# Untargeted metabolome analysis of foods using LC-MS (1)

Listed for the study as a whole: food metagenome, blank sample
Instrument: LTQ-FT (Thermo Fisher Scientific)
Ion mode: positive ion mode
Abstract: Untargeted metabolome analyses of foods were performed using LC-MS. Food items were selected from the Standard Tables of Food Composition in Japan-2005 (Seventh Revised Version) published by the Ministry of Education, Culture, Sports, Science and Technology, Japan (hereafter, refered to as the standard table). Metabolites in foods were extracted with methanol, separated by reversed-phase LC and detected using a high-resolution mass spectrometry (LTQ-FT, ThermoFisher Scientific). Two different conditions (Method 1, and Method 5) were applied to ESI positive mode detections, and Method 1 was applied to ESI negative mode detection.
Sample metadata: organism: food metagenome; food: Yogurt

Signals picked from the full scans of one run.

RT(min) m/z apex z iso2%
5.14 613.814 6.2e3 - -
5.18 517.713 5.4e3 - -
5.22 233.101 5.8e3 - -
5.26 172.169 1.1e4 - -
5.32 750.201 5.8e3 - -
5.50 562.950 6.8e3 - -
5.53 227.982 6.0e3 - -
5.58 391.283 2.8e4 - -
5.58 843.092 6.6e3 - -
5.58 959.671 5.0e3 - -
5.58 207.159 4.7e3 - -
5.58 560.319 4.6e3 - -
5.62 249.206 1.1e4 - -
5.62 614.738 5.6e3 - -
5.69 519.210 5.6e3 - -
5.69 516.970 5.3e3 - -
5.75 964.814 5.2e3 - -
5.81 436.341 6.6e3 - -
5.81 750.201 5.2e3 - -
6.44 325.210 6.5e3 - -
6.71 967.410 5.0e3 - -
6.71 1120.608 4.7e3 - -
6.77 182.985 5.2e3 - -
6.81 561.193 4.5e3 - -
6.89 750.200 5.9e3 - -
6.92 612.643 5.0e3 - -
7.03 283.262 5.1e3 - -
7.03 677.019 4.5e3 - -
7.16 287.221 6.2e3 - -
7.20 964.820 6.2e3 - -
7.27 517.714 5.2e3 - -
7.31 747.078 4.5e3 - -
7.38 392.287 8.0e3 - -
7.38 748.640 4.9e3 - -
7.49 613.781 6.7e3 - -
7.52 266.232 6.1e3 - -
7.74 199.987 7.8e3 - -
7.74 199.029 5.2e3 - -
7.90 964.820 5.9e3 - -
8.08 612.644 5.3e3 - -
8.11 1124.107 4.9e3 - -
8.32 324.206 2.7e4 - -
8.37 367.200 1.4e4 - -
8.37 366.949 1.1e4 2 -
8.37 286.174 8.3e3 - -
8.37 843.091 7.1e3 - -
8.37 516.971 5.6e3 - -
8.37 747.085 4.9e3 - -
8.42 964.818 6.9e3 - -
8.42 677.020 5.3e3 - -
8.42 748.642 5.1e3 - -
8.42 488.930 4.8e3 3 -
8.47 285.923 1.3e4 - -
8.50 967.412 5.1e3 - -
9.03 198.185 8.0e3 - -
9.41 959.666 6.8e4 - -
9.48 439.931 6.5e4 - -
9.51 484.901 6.8e4 - -
9.57 266.016 1.2e5 - -
9.57 481.132 5.9e4 - -
9.61 394.972 1.1e5 - -
9.61 540.909 5.9e4 - -
9.64 192.061 2.4e5 - -
9.64 169.046 3.9e4 - -
9.69 385.901 9.9e4 - -
9.69 615.856 8.2e4 - -
9.69 209.042 6.7e4 - -
9.73 300.023 6.1e4 - -
9.78 675.745 9.7e4 - -
9.78 714.846 7.8e4 - -
9.81 410.950 2.9e5 - -
9.81 455.416 2.7e5 2 -
9.81 151.035 1.4e5 - -
9.81 1124.107 1.3e5 - -
9.81 585.373 1.1e5 2 -
9.81 214.020 6.1e4 - -
9.85 197.040 1.5e5 - -
9.85 267.012 1.4e5 - -
9.85 516.971 1.4e5 - -
9.85 273.954 1.4e5 - -
9.85 369.924 9.8e4 - -
9.85 520.895 9.5e4 - -
9.88 426.928 2.7e5 - -
9.88 390.437 1.9e5 - -
9.88 629.838 1.9e5 - -
9.88 528.382 1.6e5 - -
9.88 483.903 1.4e5 - -
9.88 361.948 1.0e5 - -
9.88 569.890 9.8e4 - -
9.88 122.547 8.9e4 - -
9.88 239.966 7.1e4 - -
9.90 167.013 3.1e5 - -
9.90 843.092 2.5e5 - -
9.90 964.821 2.2e5 - -
9.90 519.211 2.1e5 - -
9.90 562.070 1.9e5 - -
9.90 562.950 1.9e5 - -
9.90 463.404 1.7e5 2 -
9.90 561.194 1.5e5 - -
9.90 1127.622 1.3e5 - -
9.90 560.319 1.2e5 - -
9.90 484.906 1.1e5 - -
9.90 518.836 1.0e5 - -
9.90 593.362 9.1e4 - -
9.90 613.690 8.7e4 - -
9.90 657.855 8.5e4 - -
9.90 341.436 7.8e4 - -
9.90 845.811 6.4e4 - -
9.90 699.862 4.4e4 - -
9.95 257.977 2.8e5 - -
9.95 964.809 2.4e5 - -
9.95 962.240 2.1e5 - -
9.95 613.852 2.0e5 - -
9.95 959.679 1.8e5 - -
9.95 398.426 1.7e5 - -
9.95 517.715 1.6e5 - -
9.95 447.427 1.2e5 2 -
9.95 515.860 1.2e5 - -
9.95 614.865 1.2e5 - -
9.95 920.666 1.1e5 - -
9.95 411.949 7.3e4 - -
9.95 325.458 7.0e4 - -
9.95 190.002 5.3e4 - -
9.97 520.395 2.5e5 1 -
9.97 614.738 1.9e5 - -
9.97 456.414 1.4e5 - -
9.97 743.824 1.1e5 - -
9.97 185.023 1.1e5 - -
9.97 673.219 1.1e5 - -
9.97 390.937 1.0e5 - -
9.97 610.567 9.5e4 - -
9.97 241.999 8.7e4 - -
9.97 255.944 8.7e4 - -
9.97 391.435 8.4e4 - -
9.97 301.949 5.6e4 - -
10.01 499.881 2.4e5 - -
10.01 512.406 1.6e5 2 -
10.01 556.872 1.4e5 - -
10.01 333.447 9.5e4 - -
10.01 353.960 7.8e4 - -
10.24 471.217 6.7e4 - -
10.24 457.202 2.0e4 - -
10.30 309.165 1.6e5 - -
10.30 147.112 2.2e4 - -
10.38 261.482 2.1e4 - -
10.45 666.243 5.5e4 - -
10.45 337.695 1.6e4 - -
10.45 480.180 1.4e4 - -
10.52 342.139 4.1e4 - -
10.58 271.188 1.5e4 - -
10.65 294.939 3.8e4 - -
10.65 362.925 2.9e4 - -
10.65 380.095 1.8e4 - -
10.73 682.798 2.4e5 - -
10.73 750.786 1.9e5 - -
10.73 598.837 1.8e5 - -
10.73 918.713 1.7e5 - -
10.73 530.849 1.6e5 - -
10.73 462.861 1.6e5 - -
10.73 310.913 1.5e5 - -
10.73 902.740 1.4e5 - -
10.73 666.825 1.3e5 - -
10.73 986.701 1.3e5 - -
10.73 818.773 1.2e5 - -
10.73 970.727 1.1e5 - -
10.73 734.810 1.1e5 - -
10.73 378.900 1.0e5 - -
10.73 446.887 1.0e5 - -
10.73 886.761 9.4e4 - -
10.73 514.876 8.7e4 - -
10.73 1054.691 8.5e4 - -
10.73 802.795 7.3e4 - -
10.73 582.861 6.9e4 - -
10.73 1122.675 6.3e4 - -
10.73 836.749 6.0e4 - -
10.73 650.850 6.0e4 - -
10.73 740.758 5.6e4 - -
10.73 480.829 5.0e4 - -
10.73 707.760 4.1e4 - -
10.73 226.951 3.5e4 - -
10.73 724.787 3.2e4 - -
10.73 615.806 3.0e4 - -
10.73 532.847 2.8e4 - -
10.73 1140.648 2.7e4 - -
10.73 430.913 2.6e4 - -
10.79 698.772 2.7e5 - -
10.79 546.823 2.5e5 - -
10.79 614.811 2.3e5 - -
10.79 850.724 2.1e5 1 32
10.79 834.749 1.7e5 - -
10.79 934.681 1.5e5 - -
10.79 1002.671 1.2e5 - -
10.79 700.772 9.1e4 - -
10.79 1070.661 9.0e4 - -
10.79 548.821 6.4e4 - -
10.79 1138.640 6.2e4 - -
10.79 1004.670 6.1e4 - -
10.79 616.811 5.8e4 - -
10.79 684.799 5.4e4 - -
10.79 749.739 4.0e4 - -
10.87 782.736 2.6e5 - -
10.87 766.761 2.4e5 1 29
10.87 394.874 1.8e5 - -
10.87 866.696 1.7e5 - -
10.87 814.681 1.3e5 - -
10.87 936.684 7.9e4 - -
10.87 174.938 4.4e4 - -
10.95 714.747 3.0e5 1 37
10.95 646.758 2.9e5 1 35
10.95 630.785 2.8e5 1 31
10.95 562.798 2.7e5 - -
10.95 410.848 2.5e5 - -
10.95 730.719 2.4e5 - -
10.95 494.809 2.3e5 - -
10.95 478.836 2.3e5 - -
10.95 326.887 2.2e5 - -
10.95 798.709 2.1e5 1 -
10.95 882.668 1.7e5 - -
10.95 242.925 1.4e5 - -
10.95 732.713 9.5e4 - -
10.95 868.690 8.6e4 - -
10.95 412.846 5.4e4 - -
11.02 258.899 2.9e5 - -
11.02 274.873 2.8e5 - -
11.02 342.861 2.8e5 - -
11.02 578.771 2.3e5 - -
11.02 662.732 2.2e5 - -
11.02 426.822 2.1e5 - -
11.02 510.784 1.8e5 - -
11.02 746.694 1.6e5 - -
11.02 358.835 1.5e5 - -
11.02 190.912 1.4e5 - -
11.02 594.743 1.3e5 - -
11.02 442.796 1.1e5 - -
11.02 678.705 9.9e4 - -
11.02 664.728 9.7e4 - -
11.02 564.796 9.5e4 - -
11.02 496.807 9.3e4 - -
11.02 526.758 8.2e4 - -
11.02 580.771 8.0e4 - -
11.02 344.858 7.5e4 - -
11.02 428.820 7.3e4 - -
11.02 512.782 7.0e4 - -
11.02 276.871 6.4e4 - -
11.02 360.833 5.5e4 - -
11.09 1124.111 6.3e4 - -
11.09 610.719 5.4e4 - -
11.09 839.160 3.2e4 - -
11.23 516.972 6.7e4 - -
11.29 527.159 2.6e5 - -
11.29 847.058 8.2e4 - -
11.35 562.949 1.5e5 - -
11.35 964.820 1.2e5 - -
11.35 614.736 1.2e5 - -
11.35 959.673 1.0e5 - -
11.35 677.018 9.7e4 - -
11.35 519.210 9.2e4 - -
11.35 561.197 8.6e4 - -
11.35 517.715 8.3e4 - -
11.35 560.320 8.1e4 - -
11.35 748.640 8.0e4 - -
11.35 562.069 7.8e4 - -
11.35 610.565 6.6e4 - -
11.35 747.082 6.3e4 - -
11.35 518.834 6.1e4 - -
11.35 520.712 6.0e4 - -
11.35 1122.379 4.8e4 - -
11.35 613.693 3.7e4 - -
11.40 418.155 2.4e5 - -
11.45 705.188 2.6e5 - -
11.49 684.258 1.1e5 - -
11.53 774.287 1.7e5 - -
11.53 685.047 1.1e5 2 -
11.53 184.073 8.8e4 - -
11.53 526.190 8.8e4 - -
11.53 615.786 4.3e4 - -
11.53 686.074 4.2e4 - -
11.53 685.682 4.1e4 - -
11.53 684.710 3.0e4 - -
11.58 1369.486 2.0e5 2 -
11.58 991.338 1.6e5 - -
11.58 1027.356 1.1e5 - -
11.58 685.455 9.6e4 - -
11.58 137.052 7.3e4 - -
11.58 684.891 5.8e4 - -
11.58 685.638 4.9e4 3 -
11.58 812.266 4.7e4 - -
11.62 1009.347 2.8e5 1 -
11.62 829.283 1.6e5 1 -
11.62 843.092 1.1e5 - -
11.62 973.325 7.4e4 - -
11.62 684.938 6.5e4 - -
11.62 686.384 5.1e4 - -
11.62 296.066 4.9e4 - -
11.62 684.754 4.8e4 - -
11.62 684.664 3.3e4 - -
11.66 685.503 8.1e4 - -
11.66 810.255 7.5e4 - -
11.66 967.413 6.5e4 - -
11.66 1120.592 6.4e4 - -
11.66 686.025 6.1e4 - -
11.66 684.800 4.8e4 - -
11.66 1153.382 4.8e4 - -
11.66 685.733 3.3e4 - -
11.66 685.931 2.9e4 - -
11.66 684.529 2.5e4 - -
11.70 487.166 3.1e5 1 -
11.70 490.176 1.9e5 - -
11.70 811.272 9.9e4 - -
11.70 992.336 6.0e4 - -
11.70 685.592 5.7e4 - -
11.70 613.687 4.7e4 - -
11.70 673.222 4.3e4 - -
11.70 667.116 3.7e4 - -
11.73 162.112 1.2e5 - -
11.73 750.199 7.9e4 - -
11.73 747.083 7.5e4 - -
11.73 563.831 4.6e4 - -
11.73 684.346 4.0e4 2 -
11.77 847.293 3.0e5 1 -
11.77 612.643 7.4e4 - -
11.77 677.010 6.2e4 - -
11.77 706.197 6.0e4 - -
11.81 765.205 1.1e5 - -
11.81 515.138 6.0e4 - -
11.81 523.187 5.7e4 - -
11.81 1125.332 4.5e4 - -
11.81 684.618 4.1e4 - -
11.81 846.071 3.9e4 - -
11.86 644.180 2.5e5 1 -
11.86 603.153 8.3e4 - -
11.86 423.090 6.7e4 - -
11.86 885.249 6.1e4 - -
11.86 219.026 5.2e4 - -
11.86 261.037 4.1e4 - -
11.90 503.208 2.8e5 1 -
11.90 964.820 6.5e4 - -
11.90 883.252 3.6e4 - -
11.90 634.222 3.0e4 - -
11.96 704.259 1.1e5 - -
11.96 712.200 8.6e4 2 -
11.96 597.223 8.3e4 - -
11.96 875.270 6.7e4 - -
12.00 310.113 3.2e5 1 -
12.00 652.229 2.5e5 - -
12.00 664.115 1.6e5 - -
12.00 837.133 6.1e4 1 -
12.00 738.149 5.8e4 - -
12.00 695.199 5.5e4 - -
12.00 386.176 4.5e4 - -
12.00 655.231 4.2e4 - -
12.04 263.146 2.1e5 - -
12.04 635.178 4.8e4 - -
12.04 682.137 3.0e4 - -
12.04 693.189 3.0e4 - -
12.04 132.077 2.1e4 - -
12.08 515.219 9.0e4 - -
12.08 441.183 2.7e4 - -
12.08 723.032 1.2e4 - -
12.12 249.155 2.7e5 - -
12.12 653.233 6.3e4 1 -
12.16 504.191 1.0e5 - -
12.16 764.221 8.1e4 1 -
12.16 748.247 4.6e4 - -
12.16 518.832 2.0e4 - -
12.16 564.718 1.3e4 - -
12.20 690.184 1.7e5 1 17
12.20 674.209 5.6e4 1 -
12.20 422.106 5.4e4 - -
12.20 743.287 1.4e4 - -
12.23 499.212 5.1e4 - -
12.23 235.165 4.7e4 - -
12.23 691.186 4.4e4 1 -
12.23 263.196 2.5e4 - -
12.23 706.150 1.8e4 - -
12.27 799.124 3.1e4 - -
12.32 348.068 5.8e4 - -
12.32 797.127 4.9e4 - -
12.32 859.130 4.6e4 - -
12.32 531.204 3.7e4 - -
12.32 832.289 3.3e4 - -
12.32 457.165 2.1e4 - -
12.32 569.157 1.7e4 - -
12.37 775.132 4.8e4 - -
12.37 353.166 3.9e4 - -
12.37 676.103 2.0e4 - -
12.37 777.129 1.9e4 - -
12.37 759.165 1.8e4 - -
12.37 653.097 1.2e4 - -
12.42 369.150 1.9e5 1 -
12.42 425.176 7.2e4 - -
12.42 567.213 1.0e4 - -
12.45 654.108 5.4e4 1 35
12.45 700.137 2.1e4 - -
12.45 715.100 2.0e4 - -
12.49 260.053 3.2e5 - -
12.49 481.142 2.6e5 1 -
12.49 465.168 2.3e5 1 -
12.49 204.086 1.0e5 - -
12.49 617.125 3.8e4 - -
